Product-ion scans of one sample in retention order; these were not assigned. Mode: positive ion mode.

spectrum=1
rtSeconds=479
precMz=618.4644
119.0853,"5"
121.1028,"6"
165.1214,"6"
189.1468,"5"
204.1462,"5"
221.0814,"5"
239.1462,"5"
268.1770,"6"
273.2538,"5"
283.1419,"5"
283.2590,"5"
285.2266,"5"
363.2568,"5"
372.2507,"5"
374.7251,"5"
485.3416,"5"
590.2787,"6"
597.4786,"8"
601.4749,"6"
616.4363,"5"
616.5668,"10"
618.4624,"100"
//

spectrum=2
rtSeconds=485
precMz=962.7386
109.0962,"3"
115.1111,"5"
131.0801,"3"
173.1533,"10"
175.1300,"6"
209.1189,"5"
289.2380,"8"
350.2645,"5"
391.1659,"3"
437.3470,"4"
463.3509,"4"
478.3548,"3"
505.3569,"4"
536.8016,"3"
623.4033,"4"
807.0328,"4"
892.5140,"4"
906.6822,"4"
946.7524,"4"
960.5632,"4"
960.6135,"4"
962.7336,"100"
//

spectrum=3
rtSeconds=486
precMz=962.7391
109.0277,"4"
118.0916,"4"
122.0938,"4"
135.0221,"4"
143.1051,"6"
165.1291,"5"
173.1480,"7"
231.1965,"4"
289.2434,"5"
291.2086,"5"
294.2246,"4"
299.0630,"4"
321.2476,"5"
379.1719,"5"
450.2635,"4"
505.3442,"6"
515.3206,"4"
535.3424,"5"
945.7273,"4"
946.7159,"6"
959.6385,"4"
962.7327,"100"
//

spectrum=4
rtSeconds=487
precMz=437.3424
109.0650,"2"
117.0675,"3"
121.0612,"2"
131.0855,"2"
133.0854,"3"
143.0837,"3"
145.0979,"3"
147.1106,"2"
172.1225,"3"
195.1209,"3"
213.1356,"3"
223.1407,"4"
235.1418,"4"
253.1501,"3"
269.1938,"3"
269.2297,"3"
325.2079,"3"
419.3369,"3"
419.3679,"7"
420.3735,"4"
421.3469,"4"
437.3382,"100"
//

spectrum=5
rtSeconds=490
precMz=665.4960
97.0658,"9"
109.0630,"10"
109.1004,"10"
121.0984,"9"
123.0424,"10"
125.0530,"10"
153.1208,"10"
155.1101,"10"
189.0895,"9"
219.1377,"14"
267.1525,"10"
278.2191,"10"
343.2231,"10"
388.2458,"10"
413.2167,"12"
429.3840,"12"
470.3830,"10"
509.3702,"17"
607.9481,"10"
609.5151,"11"
663.4343,"17"
665.4949,"100"
//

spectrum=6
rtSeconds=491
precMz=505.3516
109.0672,"3"
149.0957,"3"
159.1172,"3"
191.0190,"3"
193.1195,"4"
193.1932,"4"
199.1303,"7"
205.0876,"3"
223.1200,"3"
225.1291,"4"
227.1261,"3"
277.2351,"4"
281.1917,"4"
299.1078,"3"
309.2798,"7"
333.2923,"3"
463.3252,"4"
467.3573,"11"
489.3489,"4"
502.3867,"5"
503.3418,"6"
505.3488,"100"
//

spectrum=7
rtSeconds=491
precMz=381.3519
91.0527,"7"
95.0866,"9"
107.0856,"6"
109.0962,"10"
115.0535,"10"
117.0666,"10"
130.0737,"7"
131.0839,"9"
133.0978,"11"
135.1182,"9"
137.1349,"6"
141.0647,"6"
145.0986,"12"
159.1156,"11"
161.1352,"10"
173.1304,"6"
213.1613,"10"
219.2054,"6"
255.2098,"10"
287.2734,"9"
288.2904,"12"
381.3502,"100"
//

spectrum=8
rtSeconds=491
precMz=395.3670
105.0294,"9"
106.0732,"15"
111.1114,"9"
145.0979,"10"
147.1172,"12"
151.1434,"9"
157.0991,"9"
159.1170,"17"
173.1309,"10"
177.0916,"12"
185.1326,"12"
195.1240,"15"
201.1717,"10"
203.1703,"10"
219.2790,"9"
229.1953,"11"
247.2412,"10"
289.2914,"15"
339.2128,"9"
377.3185,"12"
393.2037,"12"
395.3638,"100"
//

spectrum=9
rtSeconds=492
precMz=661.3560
111.0485,"9"
117.0926,"8"
125.1019,"8"
158.1105,"8"
161.0868,"8"
217.1977,"11"
227.1325,"8"
261.1874,"8"
265.1063,"10"
313.2707,"16"
336.2568,"8"
351.2548,"10"
439.3957,"9"
467.3658,"17"
507.4077,"9"
541.4072,"20"
542.3998,"8"
607.4757,"13"
651.9762,"8"
658.4752,"9"
659.4744,"20"
661.3544,"100"
//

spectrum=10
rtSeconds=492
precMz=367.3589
243.0975,"5"
365.1352,"100"
//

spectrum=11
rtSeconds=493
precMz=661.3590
134.0903,"3"
191.1123,"3"
209.1548,"4"
227.1320,"3"
229.1458,"4"
239.0846,"6"
265.1016,"6"
296.2296,"3"
313.2709,"5"
337.1249,"4"
457.4099,"4"
468.3661,"4"
497.3755,"4"
541.4055,"17"
542.4091,"10"
543.4112,"5"
581.3987,"5"
650.9559,"4"
651.4725,"4"
657.4937,"4"
659.4760,"11"
661.3557,"100"
//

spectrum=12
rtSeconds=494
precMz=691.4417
123.0791,"3"
153.0887,"4"
209.0773,"7"
210.0788,"2"
227.1263,"8"
229.1425,"2"
233.1701,"3"
313.2771,"2"
397.2169,"3"
414.2144,"4"
415.2290,"8"
416.2341,"2"
482.3661,"2"
483.0708,"2"
483.3678,"6"
653.4608,"6"
654.4689,"8"
655.4616,"2"
671.4507,"3"
689.4514,"4"
689.5034,"5"
691.4382,"100"
//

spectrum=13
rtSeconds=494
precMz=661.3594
149.1320,"5"
179.0720,"5"
195.0616,"7"
214.1541,"5"
253.2195,"6"
265.0973,"6"
314.2754,"5"
321.2794,"6"
365.1462,"5"
439.3883,"6"
537.3763,"5"
541.4068,"23"
542.4109,"9"
543.4142,"7"
581.3973,"8"
581.4568,"6"
582.4898,"9"
607.4905,"6"
643.4944,"6"
659.4442,"13"
659.4894,"7"
661.3561,"100"
//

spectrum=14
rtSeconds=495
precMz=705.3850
106.0342,"5"
155.1248,"5"
212.1224,"5"
239.0872,"6"
245.0327,"5"
276.1667,"5"
359.2061,"5"
361.2686,"5"
365.1338,"79"
366.1350,"13"
405.2892,"7"
412.2310,"5"
541.4048,"5"
585.4321,"36"
586.4335,"17"
602.4282,"6"
604.4464,"5"
625.4252,"5"
701.4831,"5"
703.4484,"6"
703.4938,"6"
705.3801,"100"
//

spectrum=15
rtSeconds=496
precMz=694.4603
97.1030,"8"
123.0755,"7"
125.0952,"11"
167.1021,"7"
266.8568,"8"
297.2436,"9"
313.2693,"12"
379.2489,"12"
397.2183,"10"
399.2285,"8"
415.2369,"9"
447.2815,"9"
484.3785,"10"
509.3810,"12"
656.4861,"9"
677.4491,"10"
679.4761,"12"
691.4515,"9"
691.4944,"15"
691.5451,"9"
692.5529,"8"
694.4565,"100"
//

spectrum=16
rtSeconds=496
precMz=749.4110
107.0902,"7"
115.1103,"10"
173.1518,"14"
186.1294,"6"
214.1555,"6"
230.1202,"6"
231.1910,"13"
239.0858,"8"
269.7174,"12"
272.1999,"6"
327.7571,"8"
629.4574,"19"
630.4662,"12"
648.4706,"6"
649.4913,"7"
717.4570,"6"
743.0565,"8"
743.5643,"7"
745.4763,"7"
747.4802,"6"
747.5570,"7"
749.4077,"100"
//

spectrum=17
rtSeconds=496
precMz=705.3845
121.1041,"9"
125.0596,"9"
163.0687,"9"
201.1660,"9"
211.1449,"9"
227.1310,"14"
287.1538,"12"
297.1682,"14"
325.1398,"9"
365.1339,"86"
366.1365,"21"
367.1396,"9"
373.0990,"9"
411.3637,"12"
541.4102,"15"
585.4359,"22"
586.4411,"17"
700.3495,"11"
701.4753,"12"
702.5106,"23"
703.4520,"9"
705.3835,"100"
//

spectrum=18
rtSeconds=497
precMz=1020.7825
91.0555,"6"
126.1315,"6"
128.0612,"7"
157.0973,"6"
173.1527,"7"
183.1039,"5"
185.2137,"6"
187.1099,"7"
245.1449,"5"
283.1721,"5"
401.1893,"6"
465.2228,"5"
477.3464,"5"
639.4596,"5"
689.4277,"5"
721.5161,"6"
749.5476,"6"
999.7402,"5"
1004.7441,"6"
1016.7304,"6"
1018.7513,"5"
1020.7755,"100"
//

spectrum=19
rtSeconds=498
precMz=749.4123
115.1099,"10"
117.0885,"13"
173.1509,"31"
175.1336,"13"
185.1440,"8"
231.1891,"9"
241.1983,"9"
243.1744,"11"
289.2394,"21"
328.2634,"8"
356.7874,"9"
365.1289,"8"
405.3278,"19"
414.8242,"10"
449.3231,"11"
493.3394,"9"
629.4596,"26"
630.4667,"20"
649.4573,"11"
747.4563,"9"
747.5695,"10"
749.4093,"100"
//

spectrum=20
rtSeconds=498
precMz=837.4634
109.0941,"8"
117.0869,"13"
133.0610,"8"
133.0999,"9"
141.1143,"8"
203.1051,"8"
209.1189,"8"
231.1135,"9"
251.1801,"9"
310.2154,"9"
353.2288,"8"
454.3437,"9"
676.5009,"10"
717.5135,"51"
718.5231,"23"
736.5349,"19"
737.5400,"22"
785.5429,"9"
834.1524,"9"
834.5613,"15"
835.6144,"9"
837.4587,"100"
//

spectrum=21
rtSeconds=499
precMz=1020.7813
117.0900,"3"
131.0859,"4"
145.1026,"3"
173.1517,"5"
227.1470,"3"
231.1925,"5"
232.1954,"3"
242.0542,"3"
269.7289,"3"
347.2837,"4"
354.9683,"4"
365.2772,"3"
436.3909,"3"
474.2411,"3"
479.1680,"3"
657.9567,"3"
1003.7418,"6"
1004.7542,"5"
1009.5893,"4"
1017.5307,"5"
1017.6803,"8"
1020.7762,"100"
//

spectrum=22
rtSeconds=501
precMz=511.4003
121.1005,"7"
131.0731,"10"
135.0728,"8"
155.0975,"8"
165.1136,"7"
173.1523,"17"
174.1551,"9"
176.1126,"8"
189.1145,"19"
203.1644,"9"
207.1036,"9"
214.1453,"9"
254.9910,"8"
300.2949,"8"
323.2030,"9"
373.7287,"8"
429.2806,"8"
465.3749,"12"
497.3855,"8"
503.9069,"9"
509.3805,"9"
511.3982,"100"
//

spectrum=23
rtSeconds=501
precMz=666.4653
111.0799,"12"
125.0929,"11"
143.1073,"12"
149.1344,"11"
150.1023,"12"
154.0767,"11"
191.0903,"12"
207.1167,"15"
227.1196,"11"
227.2008,"19"
341.2771,"14"
351.2211,"12"
355.2941,"14"
361.2398,"13"
364.1894,"12"
365.1331,"16"
411.2364,"13"
635.4661,"14"
663.4753,"43"
664.4756,"16"
664.5657,"18"
666.4609,"100"
//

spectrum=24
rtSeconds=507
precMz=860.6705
109.0962,"6"
126.1046,"6"
130.0668,"7"
133.1045,"6"
137.0557,"7"
147.1132,"7"
169.1024,"6"
177.1114,"6"
181.1265,"6"
231.0681,"6"
311.2843,"7"
321.2083,"6"
329.9938,"7"
489.3312,"8"
519.3620,"8"
696.5972,"9"
804.4253,"6"
821.5732,"7"
843.6392,"9"
844.6613,"8"
858.6033,"11"
860.6633,"100"
//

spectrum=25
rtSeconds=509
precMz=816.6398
112.0754,"9"
117.0933,"6"
134.0903,"6"
157.0997,"7"
167.0558,"6"
177.0849,"8"
178.1156,"6"
181.0810,"6"
185.1190,"7"
309.1622,"6"
325.1935,"8"
367.2028,"9"
429.2479,"7"
429.2850,"7"
463.2822,"7"
477.3629,"22"
478.3623,"8"
592.4641,"7"
654.6051,"9"
799.6138,"11"
814.6238,"19"
816.6337,"100"
//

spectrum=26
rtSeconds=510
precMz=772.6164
109.0630,"5"
133.0839,"7"
135.1191,"5"
141.0906,"5"
177.1110,"4"
196.1084,"5"
227.2219,"5"
235.0990,"4"
241.1272,"4"
261.1456,"5"
269.1612,"5"
298.7295,"5"
395.3726,"5"
397.3873,"5"
402.2252,"5"
421.3349,"5"
695.4805,"5"
755.5871,"16"
756.5740,"6"
768.5099,"5"
770.5098,"8"
772.6118,"100"
//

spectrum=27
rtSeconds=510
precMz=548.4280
115.1113,"15"
173.1525,"25"
195.1379,"11"
231.1966,"11"
239.2377,"14"
269.7225,"19"
277.2145,"11"
282.2799,"13"
293.2057,"11"
295.2259,"16"
296.2287,"12"
301.2174,"15"
328.2617,"11"
533.4551,"19"
539.9105,"56"
540.4112,"34"
540.9052,"15"
541.4170,"18"
542.3874,"25"
543.3904,"13"
545.4284,"11"
548.4215,"100"
//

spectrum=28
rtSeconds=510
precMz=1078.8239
103.0724,"5"
115.1126,"6"
133.0999,"5"
173.1511,"11"
200.1324,"5"
223.1199,"5"
228.1519,"5"
258.8183,"5"
259.1351,"5"
281.0849,"6"
289.2328,"5"
293.1649,"5"
321.1904,"5"
365.2527,"5"
459.2471,"5"
566.8522,"5"
702.4292,"5"
731.5799,"5"
891.7298,"6"
1062.7893,"8"
1076.6971,"6"
1078.8180,"100"
//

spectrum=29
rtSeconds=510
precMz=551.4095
173.1507,"37"
174.1578,"18"
233.1693,"19"
241.2015,"15"
277.2163,"34"
293.1679,"20"
295.2259,"65"
296.2233,"19"
327.7634,"17"
405.3165,"18"
533.4606,"16"
534.4437,"18"
539.9091,"38"
540.4111,"37"
540.9160,"25"
542.3875,"37"
542.8950,"17"
548.4238,"42"
548.9247,"58"
549.4236,"34"
549.4982,"17"
551.4058,"100"
//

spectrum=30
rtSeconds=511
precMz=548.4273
115.1126,"16"
173.1519,"29"
174.1534,"12"
231.1935,"27"
239.2329,"10"
268.2129,"12"
269.7190,"12"
277.2144,"23"
289.2310,"12"
295.2238,"72"
296.2306,"12"
298.7369,"11"
356.7840,"10"
533.4496,"9"
539.9095,"100"
540.4113,"46"
540.9131,"28"
542.3835,"34"
542.8895,"15"
545.3781,"9"
546.3752,"9"
548.4252,"99"
//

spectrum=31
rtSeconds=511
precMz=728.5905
125.0574,"6"
133.0850,"5"
163.1111,"10"
177.1122,"6"
183.1012,"6"
227.1298,"13"
298.7227,"7"
299.0493,"7"
309.2042,"6"
341.3359,"7"
409.3380,"6"
441.2556,"6"
483.3648,"6"
570.4702,"9"
571.6670,"6"
689.4067,"6"
691.4755,"6"
711.5598,"23"
712.5682,"14"
725.5064,"8"
726.6074,"8"
728.5850,"100"
//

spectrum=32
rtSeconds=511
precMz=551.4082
173.1502,"50"
214.1470,"18"
215.1767,"17"
223.0953,"19"
231.1882,"24"
233.1728,"32"
277.2163,"21"
295.2235,"55"
296.2340,"21"
301.2134,"19"
539.9111,"50"
540.4131,"84"
540.9132,"30"
541.4099,"23"
542.3978,"57"
542.8949,"19"
548.4261,"52"
548.9263,"63"
549.3669,"22"
549.4288,"46"
549.5151,"21"
551.4082,"100"
//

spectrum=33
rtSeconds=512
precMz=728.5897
133.0862,"4"
135.1151,"7"
209.1138,"11"
221.1376,"4"
227.1251,"27"
337.1014,"6"
341.3361,"5"
453.2472,"29"
454.2492,"7"
465.3443,"6"
483.3668,"10"
484.3758,"6"
521.3809,"13"
522.3907,"4"
570.4668,"10"
691.4775,"9"
692.4875,"5"
709.4843,"10"
711.5585,"25"
712.5585,"10"
726.5172,"8"
728.5867,"100"
//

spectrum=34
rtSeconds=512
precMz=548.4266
107.0953,"13"
115.0755,"9"
115.1100,"14"
117.0915,"17"
161.1323,"11"
173.1517,"17"
233.1793,"15"
241.2047,"10"
272.1966,"17"
277.2225,"9"
289.2304,"10"
295.2332,"27"
298.7467,"11"
365.1311,"10"
452.8446,"9"
539.9095,"95"
540.4114,"20"
540.9158,"37"
542.3901,"31"
542.8881,"22"
543.3984,"13"
548.4257,"100"
//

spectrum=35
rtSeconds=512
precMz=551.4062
138.1308,"15"
173.1513,"59"
214.1465,"25"
231.1934,"19"
243.1745,"32"
272.1931,"36"
295.2209,"31"
301.2149,"15"
418.7759,"15"
533.4670,"16"
539.9153,"60"
540.4101,"74"
540.9177,"27"
542.3872,"54"
542.8897,"37"
543.3852,"26"
543.8815,"21"
548.4235,"63"
548.9268,"74"
549.4247,"57"
549.5093,"20"
551.4055,"100"
//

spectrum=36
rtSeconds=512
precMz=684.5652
133.0988,"9"
149.0956,"9"
219.1700,"4"
227.1320,"5"
233.1793,"5"
240.1495,"5"
271.1578,"5"
341.3383,"10"
343.1898,"6"
385.3690,"5"
411.2357,"5"
413.2546,"8"
440.3747,"5"
579.4810,"6"
613.5294,"5"
647.5202,"5"
649.5013,"6"
655.9236,"5"
665.4308,"7"
667.5325,"38"
668.5406,"16"
684.5605,"100"
//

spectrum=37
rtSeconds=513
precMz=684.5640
99.0434,"4"
133.0851,"4"
175.1510,"3"
177.1106,"6"
195.1240,"3"
221.1347,"5"
245.1329,"5"
265.1683,"6"
341.3535,"3"
365.1299,"3"
366.1407,"5"
383.2360,"5"
385.3629,"4"
395.2412,"6"
411.2363,"4"
415.2607,"4"
667.5329,"30"
668.5384,"11"
669.5419,"5"
681.5747,"4"
682.5471,"4"
684.5605,"100"
//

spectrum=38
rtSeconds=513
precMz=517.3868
93.0661,"7"
121.0612,"5"
152.0745,"6"
153.0912,"6"
153.1257,"5"
177.0879,"16"
191.1839,"5"
210.1234,"6"
221.1554,"6"
242.0667,"6"
261.1508,"6"
262.1490,"8"
313.2763,"5"
323.1461,"7"
338.1042,"6"
356.2114,"7"
414.7538,"6"
459.3448,"6"
481.3854,"7"
499.2455,"5"
515.3641,"30"
517.3853,"100"
//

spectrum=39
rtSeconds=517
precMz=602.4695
109.0609,"21"
109.1003,"17"
135.0775,"27"
160.1168,"16"
161.0869,"17"
165.0907,"16"
176.1153,"26"
209.1131,"19"
210.1177,"18"
244.2150,"20"
261.1110,"36"
293.2092,"17"
294.7090,"19"
345.1984,"26"
365.1331,"33"
367.3113,"17"
389.4219,"19"
419.3661,"17"
582.4637,"17"
582.5372,"17"
584.4678,"16"
602.4630,"100"
//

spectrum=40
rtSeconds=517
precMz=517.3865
116.1508,"7"
123.0424,"10"
136.1193,"8"
175.1273,"8"
177.0876,"10"
178.0981,"10"
191.1014,"8"
201.1293,"8"
224.1486,"8"
261.1512,"8"
277.0033,"8"
377.2025,"10"
378.1978,"11"
466.3340,"8"
478.2981,"8"
478.3385,"8"
479.4084,"12"
480.4114,"10"
501.4512,"7"
515.3312,"9"
515.3732,"10"
517.3860,"100"
//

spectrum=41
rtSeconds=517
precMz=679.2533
95.0850,"7"
115.1075,"7"
119.0875,"7"
123.0380,"8"
149.1321,"8"
153.0863,"8"
215.1096,"8"
245.1604,"8"
259.1607,"8"
283.2594,"20"
296.2366,"10"
321.2439,"8"
337.1026,"56"
338.1024,"24"
339.1082,"9"
365.1359,"100"
366.1402,"21"
377.2017,"10"
468.2853,"9"
521.3768,"12"
604.4822,"8"
677.4706,"14"
//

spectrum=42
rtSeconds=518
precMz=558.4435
99.0454,"13"
149.1272,"16"
151.1125,"12"
177.0902,"12"
180.0071,"14"
183.1469,"13"
201.1519,"15"
233.1460,"13"
241.1797,"13"
244.1560,"15"
265.1318,"12"
271.1382,"12"
271.1742,"13"
281.2849,"17"
298.1869,"17"
309.1832,"12"
476.8643,"12"
520.4036,"12"
537.4090,"13"
538.4763,"14"
556.4525,"44"
558.4416,"100"
//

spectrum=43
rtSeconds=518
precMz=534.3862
121.0875,"14"
123.0380,"12"
135.1191,"12"
153.1650,"11"
169.1282,"11"
219.2200,"14"
223.1734,"15"
227.1955,"12"
235.1340,"12"
239.1687,"14"
260.2340,"11"
277.2151,"11"
282.2661,"12"
291.1837,"12"
309.2811,"13"
359.3192,"11"
399.3754,"12"
401.3604,"11"
476.8947,"11"
499.3920,"12"
516.4711,"38"
534.3821,"100"
//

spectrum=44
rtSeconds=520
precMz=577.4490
115.1084,"10"
117.0893,"8"
163.0560,"7"
173.1533,"17"
227.1982,"20"
265.2029,"6"
269.7290,"6"
298.7411,"14"
299.2279,"6"
328.2660,"6"
330.2334,"6"
349.2864,"6"
386.2972,"6"
463.3598,"6"
510.8844,"6"
568.9309,"35"
569.4326,"11"
569.9288,"12"
571.9016,"17"
574.4000,"8"
575.3904,"10"
577.4441,"100"
//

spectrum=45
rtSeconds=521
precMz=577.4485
99.0830,"4"
115.1101,"5"
117.0890,"9"
173.1509,"8"
175.1273,"7"
227.1975,"13"
231.1895,"6"
233.1717,"4"
289.2346,"4"
298.7413,"7"
299.2383,"7"
327.7609,"7"
560.4912,"6"
568.9332,"26"
569.4362,"21"
569.9374,"7"
570.4421,"8"
571.4045,"13"
571.9106,"6"
575.4036,"6"
575.5381,"6"
577.4456,"100"
//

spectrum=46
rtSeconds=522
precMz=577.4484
115.1105,"20"
173.1536,"20"
175.1295,"7"
214.1548,"5"
227.1961,"13"
231.1942,"10"
235.1324,"5"
272.1924,"6"
298.7383,"8"
301.2166,"8"
327.7560,"5"
356.7819,"4"
365.1380,"6"
405.3080,"5"
447.2878,"4"
568.9310,"46"
569.4306,"39"
569.9362,"21"
571.4114,"14"
571.9166,"15"
575.4346,"5"
577.4457,"100"
//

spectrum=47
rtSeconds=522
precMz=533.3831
112.0796,"3"
137.1301,"3"
141.1095,"3"
153.0887,"3"
173.1517,"3"
174.0686,"3"
175.1123,"3"
189.0866,"3"
194.1282,"3"
210.9888,"3"
219.9182,"3"
227.1983,"3"
271.2298,"3"
284.2939,"3"
353.3557,"4"
395.2144,"3"
450.3940,"3"
496.3886,"4"
513.4085,"6"
530.3909,"3"
531.3691,"6"
533.3773,"100"
//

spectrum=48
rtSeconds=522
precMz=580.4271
115.1106,"15"
117.0888,"11"
173.1505,"14"
174.1546,"7"
175.1302,"7"
214.1525,"10"
233.1734,"8"
243.1713,"7"
270.2226,"6"
272.2068,"9"
347.2689,"6"
564.4359,"6"
568.9327,"27"
569.4303,"28"
569.9368,"15"
571.4085,"26"
571.9128,"11"
572.4053,"9"
577.4471,"57"
577.9474,"48"
578.4480,"37"
580.4240,"100"
//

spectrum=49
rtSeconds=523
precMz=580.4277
115.1119,"11"
117.0894,"13"
173.1536,"19"
231.1970,"7"
233.1762,"7"
241.1242,"5"
243.1758,"9"
269.7199,"7"
270.2199,"6"
272.1984,"6"
301.2141,"7"
414.8266,"5"
568.9342,"26"
569.4363,"31"
569.9332,"13"
571.4124,"12"
571.9085,"13"
572.4215,"7"
577.4484,"59"
577.9489,"47"
578.4490,"36"
580.4265,"100"
//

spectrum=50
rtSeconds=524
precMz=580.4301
115.1105,"9"
117.0900,"8"
173.1523,"23"
174.1529,"7"
231.1948,"12"
233.1730,"9"
289.2334,"7"
293.2109,"6"
295.2214,"12"
487.3200,"8"
568.9323,"17"
569.4352,"34"
569.9346,"13"
570.4344,"10"
571.4097,"21"
571.9088,"16"
572.4137,"6"
576.9293,"6"
577.4467,"68"
577.9487,"51"
578.4497,"31"
580.4263,"100"
//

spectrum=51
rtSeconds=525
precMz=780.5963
101.0918,"11"
115.1130,"8"
151.1100,"6"
171.1042,"7"
173.1517,"15"
216.1255,"7"
233.1729,"16"
234.1823,"6"
267.1583,"14"
283.2693,"6"
301.2329,"6"
365.1393,"14"
366.1356,"15"
583.4637,"8"
730.0642,"7"
776.5535,"10"
776.6193,"8"
777.5186,"11"
777.5683,"10"
778.5069,"8"
778.5597,"17"
780.5939,"100"
//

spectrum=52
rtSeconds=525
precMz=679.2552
159.1146,"4"
163.0763,"4"
171.1406,"5"
191.1784,"4"
241.1951,"4"
283.2605,"5"
284.2647,"5"
325.7028,"5"
337.1036,"37"
338.1097,"8"
350.2048,"5"
365.1335,"100"
366.1389,"23"
367.1408,"6"
381.1837,"6"
399.2325,"6"
457.7954,"4"
646.4971,"5"
675.4663,"6"
676.6082,"7"
677.4615,"11"
677.6125,"6"
//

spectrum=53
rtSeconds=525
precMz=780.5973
115.0719,"5"
117.0880,"12"
118.0936,"6"
173.1510,"14"
175.1298,"6"
185.1474,"4"
231.1933,"6"
337.0980,"7"
365.1356,"9"
366.1325,"7"
447.3105,"4"
465.3382,"4"
690.7673,"4"
747.5421,"5"
774.8441,"6"
776.5526,"4"
776.6338,"4"
777.5552,"10"
777.8950,"4"
778.5778,"5"
778.5992,"5"
780.5931,"100"
//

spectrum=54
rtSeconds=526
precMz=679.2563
152.1210,"5"
153.0862,"5"
227.1409,"5"
269.7190,"5"
272.2915,"5"
274.1384,"5"
283.2581,"16"
284.2627,"11"
314.2762,"5"
337.1028,"50"
338.1042,"7"
365.1343,"100"
366.1341,"36"
367.1434,"7"
433.3476,"5"
663.4569,"6"
675.5054,"6"
676.4434,"6"
676.6039,"14"
677.4656,"11"
677.4853,"9"
677.6117,"7"
//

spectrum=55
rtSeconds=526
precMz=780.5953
115.1115,"15"
117.0902,"23"
157.1246,"8"
173.1538,"14"
231.1902,"15"
283.1685,"7"
307.1874,"9"
365.1334,"21"
452.3242,"7"
470.3696,"6"
575.5139,"6"
772.5945,"9"
773.0964,"10"
773.5663,"7"
775.5749,"9"
776.5769,"6"
777.5385,"16"
777.6075,"10"
778.1461,"6"
778.5112,"8"
778.6149,"8"
780.5891,"100"
//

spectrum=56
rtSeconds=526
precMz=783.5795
115.1111,"22"
173.1529,"13"
175.1302,"8"
176.1258,"7"
231.1926,"11"
275.1996,"7"
301.7160,"7"
310.2326,"7"
337.0986,"10"
365.1331,"48"
366.1345,"13"
371.1811,"7"
413.2245,"10"
445.3155,"7"
473.3625,"7"
507.1971,"7"
511.3292,"9"
780.5900,"100"
781.0129,"7"
781.0969,"89"
781.5904,"92"
783.5707,"90"
//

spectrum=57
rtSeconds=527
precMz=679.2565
105.0701,"10"
127.1089,"7"
135.0867,"6"
145.1193,"6"
183.2141,"7"
231.1677,"6"
245.2257,"7"
267.1600,"6"
269.1806,"6"
283.2597,"19"
326.0938,"7"
337.1023,"61"
338.1040,"11"
365.1328,"100"
366.1355,"22"
367.1380,"8"
391.2088,"6"
395.3644,"6"
676.4784,"8"
676.6058,"6"
677.4733,"11"
677.6060,"8"
//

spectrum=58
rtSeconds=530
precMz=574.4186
123.1195,"17"
132.0926,"18"
153.0961,"16"
156.0945,"16"
171.1067,"15"
189.1604,"16"
227.1991,"46"
245.1354,"21"
250.9090,"17"
265.2532,"17"
291.1938,"20"
317.1697,"37"
318.1685,"33"
319.1924,"32"
337.1033,"23"
338.1076,"21"
369.3308,"21"
520.4555,"18"
537.4147,"20"
538.4117,"19"
540.4337,"21"
574.4134,"100"
//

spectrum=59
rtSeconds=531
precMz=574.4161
123.1218,"26"
136.0706,"14"
175.1130,"17"
181.1212,"15"
193.1254,"15"
195.1379,"18"
201.1660,"14"
227.2004,"27"
228.2040,"21"
261.1085,"13"
280.1902,"15"
281.2416,"21"
317.1712,"72"
319.1911,"19"
337.1020,"17"
365.1274,"26"
369.3335,"13"
377.2999,"14"
537.4118,"27"
571.3948,"17"
572.8655,"14"
574.4130,"100"
//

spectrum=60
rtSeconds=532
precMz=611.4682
95.0855,"4"
111.0779,"4"
149.0934,"5"
173.1513,"9"
189.1108,"6"
214.1526,"15"
231.1948,"7"
272.7020,"4"
273.1697,"5"
277.2131,"9"
285.2177,"4"
293.1720,"5"
295.2270,"6"
330.7337,"4"
423.3602,"100"
424.3657,"27"
425.3657,"11"
426.3688,"4"
593.4308,"5"
600.9442,"5"
608.9495,"5"
609.4395,"6"
//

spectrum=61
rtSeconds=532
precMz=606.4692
117.0908,"10"
155.0903,"4"
173.1516,"11"
243.9448,"5"
267.1527,"7"
270.1864,"5"
278.2191,"5"
308.2401,"5"
365.1355,"8"
366.1343,"9"
370.2512,"5"
423.3582,"18"
451.3368,"5"
578.3032,"5"
597.9528,"25"
598.4572,"21"
598.9550,"10"
600.4312,"5"
603.4164,"10"
603.4587,"10"
604.4130,"6"
606.4654,"100"
//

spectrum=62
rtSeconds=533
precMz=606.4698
115.1111,"10"
117.0883,"5"
173.1524,"10"
175.1313,"5"
183.0987,"3"
231.1934,"5"
267.1566,"4"
277.2185,"4"
298.7378,"4"
299.2410,"5"
327.7549,"4"
337.1032,"4"
365.1326,"8"
387.2692,"3"
423.3665,"4"
597.9537,"26"
598.4571,"19"
598.9564,"8"
599.4532,"4"
600.4297,"7"
603.4194,"4"
606.4667,"100"
//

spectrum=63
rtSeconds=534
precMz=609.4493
115.1111,"5"
117.0891,"6"
173.1530,"19"
175.1325,"5"
231.1920,"6"
233.1736,"7"
269.7190,"4"
295.2232,"7"
423.3616,"7"
424.3663,"6"
429.3732,"4"
577.4742,"5"
597.9494,"18"
598.4548,"23"
598.9568,"12"
599.4599,"6"
600.4267,"9"
600.9296,"9"
606.4664,"66"
606.9709,"56"
607.4683,"34"
609.4456,"100"
//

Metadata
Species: Homo sapiens
Instrument: maXis
Preparation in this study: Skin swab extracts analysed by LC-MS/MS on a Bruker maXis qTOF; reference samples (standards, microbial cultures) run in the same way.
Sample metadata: material: skin swab
Data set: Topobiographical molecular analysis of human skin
